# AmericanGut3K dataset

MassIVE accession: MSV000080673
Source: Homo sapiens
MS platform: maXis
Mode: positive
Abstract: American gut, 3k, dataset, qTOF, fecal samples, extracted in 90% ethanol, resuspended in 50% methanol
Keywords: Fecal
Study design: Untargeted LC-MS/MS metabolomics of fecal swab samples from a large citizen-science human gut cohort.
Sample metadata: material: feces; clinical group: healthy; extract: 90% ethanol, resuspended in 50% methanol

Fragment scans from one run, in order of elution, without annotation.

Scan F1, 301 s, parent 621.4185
mz_values: [245.933, 247.933, 269.939, 287.945, 289.940, 309.951, 331.953, 393.971, 413.977, 475.994, 477.987, 540.006, 558.014, 621.419]
intensity_values: [75, 51, 55, 69, 52, 51, 60, 77, 83, 73, 84, 204, 86, 1000]

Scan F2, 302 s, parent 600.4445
mz_values: [99.082, 117.090, 157.128, 175.132, 176.136, 233.175, 234.175, 251.186, 291.219, 349.254, 407.302, 597.336, 597.812, 600.444]
intensity_values: [76, 1000, 61, 611, 78, 351, 93, 67, 87, 98, 68, 193, 62, 62]

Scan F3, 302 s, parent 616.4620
mz_values: [117.090, 118.090, 175.130, 233.176, 245.940, 329.957, 413.974, 475.996, 539.997, 558.017, 599.440, 600.435, 613.284, 616.470]
intensity_values: [745, 237, 395, 427, 304, 210, 282, 250, 309, 293, 589, 312, 285, 1000]

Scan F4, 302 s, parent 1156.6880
mz_values: [155.068, 212.165, 214.084, 356.222, 425.239, 443.254, 488.274, 538.331, 539.326, 541.300, 602.355, 859.503, 945.519, 1156.686]
intensity_values: [293, 271, 169, 144, 264, 313, 136, 258, 146, 200, 149, 144, 156, 1000]

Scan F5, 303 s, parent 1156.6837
mz_values: [155.069, 214.080, 338.198, 425.242, 443.250, 488.276, 538.331, 556.330, 601.347, 669.412, 858.488, 945.532, 946.522, 1156.691]
intensity_values: [792, 230, 349, 414, 358, 330, 374, 215, 433, 255, 296, 327, 293, 1000]

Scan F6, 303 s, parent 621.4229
mz_values: [245.936, 269.938, 287.947, 289.942, 331.952, 351.961, 393.970, 413.980, 455.987, 475.995, 477.990, 540.007, 558.016, 621.417]
intensity_values: [105, 65, 77, 63, 95, 82, 93, 63, 76, 77, 105, 294, 102, 1000]

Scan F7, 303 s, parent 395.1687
mz_values: [93.072, 95.084, 100.050, 133.091, 155.070, 169.102, 202.128, 228.847, 335.151, 358.273, 366.203, 377.217, 393.121, 395.170]
intensity_values: [93, 61, 76, 76, 99, 74, 76, 63, 108, 70, 63, 68, 80, 1000]

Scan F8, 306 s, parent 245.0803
mz_values: [82.071, 83.085, 129.057, 161.058, 174.089, 177.053, 184.169, 185.172, 198.183, 202.054, 202.181, 202.220, 215.041, 217.086]
intensity_values: [59, 57, 59, 120, 66, 129, 1000, 81, 57, 59, 184, 76, 55, 55]

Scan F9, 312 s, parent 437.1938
mz_values: [157.018, 175.146, 185.027, 187.072, 205.078, 279.195, 339.172, 387.174, 399.326, 406.172, 407.131, 409.151, 416.188, 437.196]
intensity_values: [65, 80, 78, 70, 55, 60, 86, 68, 78, 67, 76, 114, 68, 1000]

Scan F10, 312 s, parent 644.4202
mz_values: [119.084, 120.090, 135.078, 155.069, 202.218, 230.209, 230.248, 231.250, 281.133, 335.166, 415.210, 416.221, 641.293, 641.354]
intensity_values: [801, 99, 468, 77, 71, 151, 1000, 116, 129, 188, 456, 93, 185, 68]

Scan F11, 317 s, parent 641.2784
mz_values: [129.066, 143.087, 199.146, 200.151, 244.225, 401.199, 461.236, 519.258, 521.237, 579.278, 581.259, 582.261, 639.300, 641.279]
intensity_values: [49, 50, 157, 51, 29, 43, 39, 60, 69, 32, 165, 85, 267, 1000]

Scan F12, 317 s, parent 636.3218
mz_values: [129.070, 143.084, 157.100, 199.147, 200.150, 257.187, 259.168, 319.191, 557.311, 559.273, 560.288, 579.275, 581.254, 636.323]
intensity_values: [297, 184, 158, 1000, 154, 344, 908, 254, 156, 981, 286, 233, 272, 267]

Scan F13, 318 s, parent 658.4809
mz_values: [115.076, 117.090, 118.095, 175.132, 233.176, 234.180, 291.218, 292.225, 349.256, 407.293, 475.225, 576.405, 655.276, 658.477]
intensity_values: [109, 1000, 50, 438, 246, 63, 82, 78, 82, 93, 49, 57, 58, 63]

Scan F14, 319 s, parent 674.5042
mz_values: [87.043, 117.088, 175.131, 226.216, 233.173, 234.177, 292.213, 357.149, 369.209, 407.292, 657.478, 658.481, 672.502, 674.508]
intensity_values: [103, 635, 310, 110, 250, 165, 117, 138, 119, 165, 456, 179, 107, 1000]

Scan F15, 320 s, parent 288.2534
mz_values: [97.092, 102.052, 116.070, 124.103, 145.103, 149.814, 184.204, 226.217, 226.259, 227.217, 233.131, 246.240, 271.180, 288.255]
intensity_values: [42, 97, 153, 41, 52, 45, 53, 881, 48, 287, 60, 66, 46, 1000]

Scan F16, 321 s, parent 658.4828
mz_values: [81.068, 99.079, 115.073, 117.090, 175.131, 176.141, 233.172, 287.191, 291.219, 292.219, 403.297, 466.307, 656.281, 658.479]
intensity_values: [90, 120, 135, 1000, 961, 164, 646, 90, 404, 124, 100, 96, 127, 94]

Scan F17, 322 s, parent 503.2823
mz_values: [133.084, 147.117, 155.105, 187.147, 247.171, 249.169, 263.202, 307.191, 367.216, 427.234, 457.278, 458.285, 501.273, 503.286]
intensity_values: [221, 227, 183, 205, 189, 170, 161, 224, 177, 139, 214, 132, 164, 1000]

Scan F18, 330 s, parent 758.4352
mz_values: [121.062, 133.084, 155.066, 247.205, 291.231, 661.455, 662.458, 678.481, 679.483, 680.490, 683.435, 684.432, 755.323, 755.365]
intensity_values: [44, 117, 49, 72, 126, 73, 48, 1000, 404, 95, 476, 99, 50, 61]

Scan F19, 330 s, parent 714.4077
mz_values: [89.058, 117.090, 133.084, 177.110, 178.114, 273.224, 291.232, 371.164, 617.422, 634.454, 635.455, 636.431, 636.479, 639.408]
intensity_values: [201, 149, 150, 80, 81, 75, 203, 150, 242, 1000, 652, 75, 75, 509]

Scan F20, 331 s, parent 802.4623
mz_values: [89.058, 133.082, 177.113, 209.129, 221.138, 291.229, 443.237, 722.501, 723.512, 724.500, 725.401, 727.353, 727.460, 728.456]
intensity_values: [104, 268, 156, 121, 172, 112, 118, 813, 634, 98, 96, 96, 1000, 296]

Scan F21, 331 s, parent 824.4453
mz_values: [133.085, 155.074, 727.379, 727.460, 728.467, 729.465, 749.506]
intensity_values: [42, 56, 41, 1000, 250, 146, 47]

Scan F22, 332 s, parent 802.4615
mz_values: [87.046, 133.085, 163.113, 175.096, 247.202, 291.229, 705.488, 722.507, 723.509, 724.526, 727.462, 728.470, 799.404, 800.457]
intensity_values: [61, 216, 82, 63, 66, 114, 87, 654, 379, 98, 1000, 60, 57, 56]

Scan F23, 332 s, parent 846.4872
mz_values: [89.056, 133.086, 165.089, 177.113, 214.119, 247.210, 291.227, 347.162, 463.241, 766.533, 767.539, 768.526, 771.492, 772.495]
intensity_values: [146, 453, 132, 202, 94, 102, 98, 102, 114, 775, 565, 104, 1000, 200]

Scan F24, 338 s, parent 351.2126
mz_values: [93.063, 99.078, 135.124, 188.109, 189.162, 199.164, 233.145, 244.170, 290.182, 291.183, 293.174, 349.172, 349.198, 351.213]
intensity_values: [72, 83, 96, 88, 88, 78, 80, 123, 88, 179, 104, 128, 91, 1000]

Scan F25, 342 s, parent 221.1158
mz_values: [105.043, 111.046, 133.099, 137.060, 138.061, 151.102, 163.046, 165.052, 166.054, 175.951, 190.088, 193.122, 205.191, 221.114]
intensity_values: [68, 65, 143, 120, 73, 68, 70, 367, 78, 86, 102, 435, 78, 1000]

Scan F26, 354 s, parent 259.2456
mz_values: [212.236, 230.248, 231.251, 240.231, 241.234, 259.244]
intensity_values: [98, 1000, 146, 384, 80, 426]

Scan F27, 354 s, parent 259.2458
mz_values: [212.237, 230.247, 231.251, 240.232, 241.236, 259.246]
intensity_values: [93, 1000, 156, 418, 79, 466]

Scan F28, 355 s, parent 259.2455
mz_values: [212.237, 230.247, 231.251, 240.232, 241.236, 259.245]
intensity_values: [91, 1000, 159, 354, 75, 269]

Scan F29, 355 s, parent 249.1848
mz_values: [95.083, 125.091, 137.059, 189.167, 193.124, 194.125, 195.016, 249.186]
intensity_values: [68, 51, 101, 58, 291, 86, 51, 1000]

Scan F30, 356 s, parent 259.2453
mz_values: [212.237, 213.239, 230.247, 231.251, 240.231, 241.237, 259.245]
intensity_values: [76, 45, 1000, 190, 434, 72, 292]

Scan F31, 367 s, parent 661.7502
mz_values: [85.100, 89.059, 121.063, 124.079, 133.085, 155.099, 166.088, 177.112, 221.139, 247.206, 265.165, 291.232, 659.409, 659.910]
intensity_values: [245, 1000, 249, 271, 920, 200, 213, 572, 436, 230, 199, 274, 404, 241]

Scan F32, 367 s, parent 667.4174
mz_values: [85.099, 87.042, 89.058, 124.081, 133.086, 177.111, 221.140, 247.204, 254.145, 265.163, 291.231, 665.416, 665.759, 667.411]
intensity_values: [312, 245, 977, 218, 1000, 921, 307, 267, 187, 182, 246, 345, 583, 875]

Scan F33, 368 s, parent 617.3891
mz_values: [85.100, 87.042, 89.058, 121.063, 133.084, 146.093, 155.098, 168.106, 177.111, 199.124, 221.138, 247.204, 291.232, 615.381]
intensity_values: [184, 187, 794, 173, 1000, 176, 172, 155, 753, 229, 316, 163, 201, 236]

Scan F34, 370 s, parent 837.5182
mz_values: [87.044, 89.058, 121.063, 133.085, 175.097, 177.112, 221.139, 243.152, 247.204, 265.164, 291.230, 335.257, 835.024, 835.528]
intensity_values: [88, 330, 70, 333, 66, 216, 129, 79, 119, 129, 110, 74, 1000, 991]

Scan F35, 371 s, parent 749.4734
mz_values: [87.042, 89.058, 121.064, 133.086, 177.111, 199.124, 221.138, 243.150, 247.204, 265.163, 291.230, 746.972, 747.474, 747.973]
intensity_values: [135, 558, 140, 594, 429, 128, 260, 157, 177, 141, 245, 1000, 669, 357]

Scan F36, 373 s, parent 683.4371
mz_values: [89.059, 133.085, 177.112, 199.126, 221.139, 243.152, 247.204, 265.164, 291.231, 672.420, 680.464, 680.933, 681.437, 681.937]
intensity_values: [593, 734, 449, 220, 428, 191, 206, 219, 281, 185, 203, 1000, 785, 439]

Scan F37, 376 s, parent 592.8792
mz_values: [85.099, 89.058, 121.064, 133.085, 177.111, 199.124, 221.138, 291.230, 581.893, 584.367, 584.870, 590.409, 590.900, 592.881]
intensity_values: [219, 540, 201, 819, 560, 203, 314, 205, 185, 307, 201, 184, 182, 1000]

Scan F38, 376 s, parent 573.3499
mz_values: [85.100, 89.058, 121.064, 133.085, 165.091, 177.111, 199.125, 221.139, 227.200, 291.230, 562.352, 570.866, 571.367, 573.344]
intensity_values: [79, 206, 82, 260, 69, 227, 67, 120, 102, 63, 73, 186, 167, 1000]

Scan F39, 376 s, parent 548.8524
mz_values: [85.100, 89.059, 121.064, 127.150, 133.085, 165.090, 177.110, 221.139, 247.205, 291.231, 477.268, 540.339, 540.841, 548.852]
intensity_values: [447, 880, 490, 211, 1000, 235, 780, 320, 333, 472, 243, 485, 287, 613]

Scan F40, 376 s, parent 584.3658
mz_values: [85.100, 89.058, 121.066, 127.146, 133.084, 165.089, 177.111, 188.104, 232.129, 247.206, 291.233, 311.204, 333.217, 407.200]
intensity_values: [254, 1000, 255, 199, 904, 200, 394, 277, 211, 299, 302, 199, 198, 221]

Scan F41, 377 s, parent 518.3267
mz_values: [85.100, 89.058, 121.065, 131.070, 133.085, 144.075, 155.099, 166.090, 177.111, 188.104, 221.140, 232.129, 247.205, 291.232]
intensity_values: [495, 1000, 450, 231, 1000, 262, 173, 255, 462, 220, 187, 275, 283, 374]

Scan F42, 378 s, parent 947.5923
mz_values: [87.041, 133.086, 247.206, 271.147, 291.231, 292.236, 405.275, 861.475, 862.489, 942.631, 943.641, 944.640, 945.651, 947.591]
intensity_values: [10, 25, 12, 9, 12, 8, 8, 16, 9, 9, 151, 62, 20, 1000]

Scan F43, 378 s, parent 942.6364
mz_values: [85.100, 87.042, 89.059, 133.084, 177.111, 183.115, 219.119, 247.204, 265.164, 291.231, 299.192, 861.474, 939.620, 942.635]
intensity_values: [109, 67, 275, 457, 250, 76, 66, 276, 57, 215, 57, 55, 78, 1000]

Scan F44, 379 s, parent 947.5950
mz_values: [87.042, 89.058, 133.086, 177.112, 291.223, 419.227, 861.483, 943.644, 943.875, 944.567, 944.646, 945.599, 945.651, 947.592]
intensity_values: [15, 15, 37, 14, 13, 13, 17, 92, 11, 15, 38, 15, 18, 1000]

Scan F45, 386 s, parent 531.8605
mz_values: [87.043, 89.058, 133.084, 147.119, 155.099, 177.111, 231.213, 254.145, 291.227, 439.754, 523.348, 523.849, 529.380, 531.861]
intensity_values: [202, 990, 1000, 221, 257, 546, 364, 226, 330, 197, 443, 271, 439, 652]

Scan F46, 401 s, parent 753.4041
mz_values: [133.085, 393.280, 453.300, 513.320, 573.345, 633.368, 691.408, 692.408, 693.385, 694.386, 750.421, 751.428, 751.520, 753.404]
intensity_values: [123, 61, 119, 61, 116, 87, 88, 69, 235, 62, 110, 385, 388, 1000]

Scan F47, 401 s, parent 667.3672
mz_values: [325.272, 427.287, 487.306, 545.344, 547.319, 605.366, 607.349, 608.341, 663.465, 664.381, 664.466, 665.388, 665.484, 667.368]
intensity_values: [139, 62, 98, 82, 207, 156, 264, 113, 77, 67, 244, 602, 53, 1000]

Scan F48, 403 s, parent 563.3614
mz_values: [89.058, 102.068, 133.085, 166.091, 177.113, 188.107, 210.112, 221.136, 254.143, 461.265, 552.868, 560.880, 561.391, 563.362]
intensity_values: [212, 36, 125, 37, 147, 35, 35, 40, 36, 38, 44, 164, 132, 1000]

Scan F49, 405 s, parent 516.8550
mz_values: [89.058, 133.084, 166.088, 177.111, 188.101, 210.117, 221.137, 232.127, 254.143, 417.243, 505.859, 508.339, 508.843, 516.854]
intensity_values: [941, 1000, 232, 567, 260, 378, 231, 245, 327, 334, 228, 817, 555, 616]

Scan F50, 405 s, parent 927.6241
mz_values: [89.058, 133.085, 173.131, 177.111, 685.391, 805.425, 923.491, 923.594, 923.676, 924.503, 924.673, 925.480, 925.692, 927.625]
intensity_values: [14, 20, 7, 14, 8, 8, 30, 11, 104, 19, 45, 105, 8, 1000]

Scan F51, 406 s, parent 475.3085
mz_values: [85.100, 89.058, 133.085, 146.093, 155.098, 166.090, 177.113, 188.102, 210.118, 221.140, 373.207, 464.314, 464.816, 475.307]
intensity_values: [52, 259, 256, 42, 54, 66, 206, 56, 62, 55, 50, 121, 52, 1000]

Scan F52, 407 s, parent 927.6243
mz_values: [89.058, 133.085, 177.110, 565.335, 686.400, 864.480, 865.468, 923.509, 923.675, 924.499, 924.666, 925.479, 925.671, 927.624]
intensity_values: [27, 35, 14, 12, 9, 8, 14, 20, 68, 23, 32, 101, 10, 1000]

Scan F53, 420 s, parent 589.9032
mz_values: [89.058, 133.085, 135.115, 177.113, 221.138, 276.157, 287.274, 298.169, 347.295, 578.921, 581.391, 581.892, 587.415, 589.901]
intensity_values: [377, 391, 110, 148, 115, 146, 142, 96, 122, 151, 381, 123, 258, 1000]

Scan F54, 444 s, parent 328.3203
mz_values: [85.100, 109.098, 123.116, 133.084, 149.130, 244.101, 270.206, 281.856, 286.313, 310.316, 311.294, 312.330, 326.304, 328.323]
intensity_values: [25, 123, 31, 42, 30, 30, 40, 34, 51, 177, 120, 31, 27, 1000]

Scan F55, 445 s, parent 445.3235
mz_values: [85.098, 89.058, 97.102, 102.067, 111.114, 131.072, 133.085, 151.152, 155.102, 165.090, 177.114, 178.117, 221.137, 443.333]
intensity_values: [252, 1000, 133, 331, 141, 133, 939, 133, 205, 267, 507, 225, 138, 175]

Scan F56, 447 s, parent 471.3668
mz_values: [84.080, 89.058, 95.083, 101.093, 109.101, 139.111, 157.120, 177.128, 316.720, 322.304, 358.254, 419.333, 451.390, 471.365]
intensity_values: [51, 46, 79, 64, 80, 48, 49, 46, 54, 56, 51, 46, 49, 1000]

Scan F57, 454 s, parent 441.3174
mz_values: [83.086, 121.057, 137.095, 150.140, 173.113, 175.140, 245.197, 261.259, 275.279, 319.296, 438.501, 439.339, 439.508, 441.321]
intensity_values: [75, 40, 47, 40, 42, 39, 74, 39, 44, 47, 43, 55, 67, 1000]

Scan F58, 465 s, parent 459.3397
mz_values: [83.084, 89.055, 149.097, 165.091, 166.096, 189.126, 203.108, 297.276, 309.280, 413.341, 425.348, 441.338, 443.347, 444.363]
intensity_values: [75, 76, 122, 1000, 86, 106, 76, 210, 454, 345, 88, 231, 193, 89]

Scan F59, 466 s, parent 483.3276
mz_values: [87.043, 97.099, 481.350, 483.333]
intensity_values: [41, 46, 1000, 227]

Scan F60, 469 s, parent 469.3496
mz_values: [109.099, 134.050, 135.117, 143.014, 187.034, 187.058, 189.133, 217.177, 289.290, 466.315, 466.533, 467.306, 467.537, 469.349]
intensity_values: [96, 78, 94, 59, 75, 76, 59, 57, 56, 139, 178, 68, 215, 1000]

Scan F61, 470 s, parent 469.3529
mz_values: [95.086, 119.082, 152.153, 177.161, 227.058, 289.294, 367.241, 407.318, 409.349, 466.302, 466.543, 467.382, 467.537, 469.351]
intensity_values: [83, 88, 85, 113, 99, 149, 99, 107, 116, 165, 380, 85, 229, 1000]

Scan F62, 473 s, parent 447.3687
mz_values: [98.982, 106.048, 125.128, 167.058, 183.177, 208.033, 249.225, 281.158, 297.276, 298.281, 420.380, 427.351, 429.240, 445.285]
intensity_values: [138, 86, 78, 84, 165, 68, 70, 94, 1000, 386, 70, 117, 70, 76]

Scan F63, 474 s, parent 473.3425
mz_values: [89.059, 117.090, 133.085, 177.110, 221.137, 311.295, 312.300, 470.355, 471.322, 471.360]
intensity_values: [298, 69, 319, 223, 56, 1000, 274, 51, 62, 40]

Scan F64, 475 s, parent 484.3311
mz_values: [83.084, 89.058, 113.130, 133.088, 144.076, 166.091, 175.132, 188.101, 243.156, 267.264, 311.293, 312.298, 481.345, 482.401]
intensity_values: [50, 67, 42, 66, 45, 57, 48, 40, 44, 41, 1000, 118, 43, 137]

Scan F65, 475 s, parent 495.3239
mz_values: [89.058, 133.087, 177.115, 207.204, 221.136, 311.295, 312.297, 493.345, 495.325]
intensity_values: [137, 154, 54, 34, 28, 621, 110, 27, 1000]

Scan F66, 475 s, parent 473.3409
mz_values: [89.058, 133.086, 177.113, 311.294, 312.298, 313.302, 471.322]
intensity_values: [280, 185, 97, 1000, 105, 44, 41]

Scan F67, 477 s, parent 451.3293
mz_values: [80.047, 88.039, 89.058, 95.083, 98.981, 133.085, 177.114, 183.178, 267.264, 279.181, 311.294, 312.297, 421.346, 449.298]
intensity_values: [63, 48, 149, 114, 136, 267, 91, 137, 59, 49, 1000, 195, 49, 72]

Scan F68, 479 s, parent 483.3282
mz_values: [83.083, 124.082, 150.090, 163.148, 174.005, 177.114, 206.117, 258.252, 284.307, 313.272, 314.180, 421.331, 468.358, 483.333]
intensity_values: [89, 114, 114, 101, 130, 146, 120, 89, 117, 155, 104, 95, 92, 1000]

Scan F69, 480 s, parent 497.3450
mz_values: [82.072, 89.057, 133.107, 173.029, 191.185, 206.121, 261.180, 317.334, 449.385, 494.563, 495.304, 495.403, 495.571, 497.346]
intensity_values: [21, 34, 30, 26, 26, 21, 22, 42, 21, 78, 24, 26, 26, 1000]

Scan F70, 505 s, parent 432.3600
mz_values: [97.097, 98.982, 116.992, 151.075, 164.082, 167.067, 191.105, 198.988, 203.106, 228.995, 325.311, 414.346, 430.381, 432.358]
intensity_values: [83, 1000, 145, 146, 194, 53, 689, 56, 49, 51, 55, 96, 107, 239]

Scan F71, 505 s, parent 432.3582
mz_values: [98.984, 111.114, 135.080, 151.075, 152.085, 164.082, 167.071, 189.090, 190.094, 191.105, 192.110, 203.109, 414.345, 432.355]
intensity_values: [483, 68, 114, 164, 130, 476, 69, 163, 102, 1000, 176, 99, 87, 632]

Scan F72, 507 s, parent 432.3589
mz_values: [98.983, 136.082, 151.075, 152.079, 164.082, 165.089, 167.064, 175.076, 189.085, 191.107, 192.110, 325.309, 430.321, 432.360]
intensity_values: [1000, 51, 167, 127, 189, 59, 57, 49, 91, 757, 70, 96, 69, 832]

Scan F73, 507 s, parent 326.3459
mz_values: [124.113, 133.083, 173.132, 174.985, 215.002, 229.195, 282.320, 284.295, 285.302, 286.300, 314.233, 326.344]
intensity_values: [70, 47, 73, 42, 47, 49, 70, 1000, 295, 89, 51, 149]

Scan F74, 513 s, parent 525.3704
mz_values: [83.083, 137.137, 237.216, 257.198, 273.248, 319.672, 345.352, 433.241, 493.317, 522.388, 522.440, 522.599, 523.415, 525.376]
intensity_values: [63, 62, 58, 68, 70, 51, 85, 62, 51, 165, 50, 124, 65, 1000]

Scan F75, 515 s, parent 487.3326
mz_values: [145.104, 175.077, 202.124, 218.122, 243.129, 263.079, 319.143, 320.171, 375.212, 431.288, 432.276, 469.356, 484.419, 487.339]
intensity_values: [113, 101, 119, 107, 158, 164, 387, 107, 432, 107, 324, 107, 110, 1000]

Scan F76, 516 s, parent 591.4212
mz_values: [85.097, 115.111, 117.088, 173.153, 177.113, 206.131, 233.175, 291.216, 310.313, 311.305, 334.235, 588.413, 589.403, 591.423]
intensity_values: [91, 172, 352, 106, 91, 79, 169, 106, 151, 125, 82, 88, 126, 1000]

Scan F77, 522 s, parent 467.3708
mz_values: [79.052, 95.083, 177.127, 200.092, 200.202, 235.247, 252.265, 253.240, 270.280, 299.080, 344.205, 401.016, 452.441, 467.374]
intensity_values: [53, 41, 40, 44, 50, 49, 52, 33, 145, 37, 49, 44, 177, 1000]

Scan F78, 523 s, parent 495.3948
mz_values: [98.983, 116.993, 239.195, 241.197, 267.137, 267.171, 268.175, 379.723, 435.366, 436.365, 457.342, 485.871, 493.374]
intensity_values: [1000, 104, 41, 58, 46, 275, 42, 42, 166, 98, 89, 44, 85]

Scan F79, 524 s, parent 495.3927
mz_values: [98.983, 116.995, 267.171, 435.360, 436.368, 457.341]
intensity_values: [1000, 95, 198, 252, 71, 161]

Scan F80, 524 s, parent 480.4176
mz_values: [83.084, 85.101, 98.982, 100.988, 116.993, 203.128, 264.262, 267.175, 269.180, 323.048, 435.354, 436.360, 437.376, 480.418]
intensity_values: [57, 47, 1000, 106, 156, 67, 67, 79, 60, 92, 76, 110, 49, 64]

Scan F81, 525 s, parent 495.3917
mz_values: [98.983, 116.992, 267.170, 268.176, 435.361, 457.345]
intensity_values: [1000, 53, 205, 52, 152, 125]

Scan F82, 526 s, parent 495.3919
mz_values: [98.983, 116.995, 267.174, 435.361, 457.342, 493.353, 493.543]
intensity_values: [1000, 77, 95, 294, 44, 53, 42]

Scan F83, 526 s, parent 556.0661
mz_values: [87.043, 117.089, 124.085, 125.092, 145.104, 146.117, 175.135, 222.143, 233.172, 286.216, 331.272, 440.244, 553.375, 553.429]
intensity_values: [146, 575, 1000, 257, 243, 161, 257, 150, 389, 200, 146, 154, 321, 157]

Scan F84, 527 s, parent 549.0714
mz_values: [81.069, 99.080, 108.086, 117.091, 118.092, 137.106, 146.109, 175.132, 204.155, 233.174, 262.245, 296.262, 311.297, 545.877]
intensity_values: [122, 244, 134, 1000, 147, 159, 403, 669, 251, 353, 132, 134, 333, 182]

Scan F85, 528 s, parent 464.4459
mz_values: [79.051, 96.887, 98.982, 120.086, 133.083, 142.120, 157.121, 177.103, 252.272, 264.266, 265.273, 282.275, 311.299, 464.452]
intensity_values: [81, 81, 170, 59, 79, 59, 61, 66, 154, 1000, 152, 122, 66, 857]

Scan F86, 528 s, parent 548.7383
mz_values: [108.085, 115.074, 117.090, 127.044, 146.113, 175.132, 195.113, 198.908, 204.156, 233.175, 291.219, 311.296, 425.321, 545.407]
intensity_values: [85, 93, 701, 79, 150, 1000, 71, 86, 145, 532, 133, 176, 89, 144]

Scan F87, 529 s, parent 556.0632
mz_values: [101.094, 117.088, 123.114, 124.084, 175.133, 186.126, 215.147, 265.260, 273.183, 291.211, 373.389, 374.392, 545.359, 552.574]
intensity_values: [156, 1000, 141, 504, 591, 210, 194, 130, 276, 220, 186, 146, 202, 130]

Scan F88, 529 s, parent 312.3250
mz_values: [78.003, 110.095, 163.139, 208.131, 234.023, 267.162, 294.241, 312.328]
intensity_values: [67, 78, 72, 103, 75, 58, 64, 1000]

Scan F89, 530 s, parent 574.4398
mz_values: [108.093, 117.093, 175.133, 177.109, 227.141, 229.218, 230.222, 375.331, 553.518, 559.474, 571.359, 571.417, 571.511, 572.401]
intensity_values: [102, 141, 181, 178, 102, 107, 132, 124, 117, 122, 107, 1000, 107, 141]

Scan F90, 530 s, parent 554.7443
mz_values: [81.029, 97.102, 117.090, 124.083, 146.111, 165.157, 175.131, 186.121, 215.146, 221.142, 233.173, 234.179, 273.187, 291.213]
intensity_values: [157, 157, 1000, 145, 372, 129, 225, 366, 155, 131, 246, 139, 127, 183]

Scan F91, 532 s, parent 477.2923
mz_values: [98.983, 116.994, 267.173, 435.363]
intensity_values: [1000, 56, 130, 146]
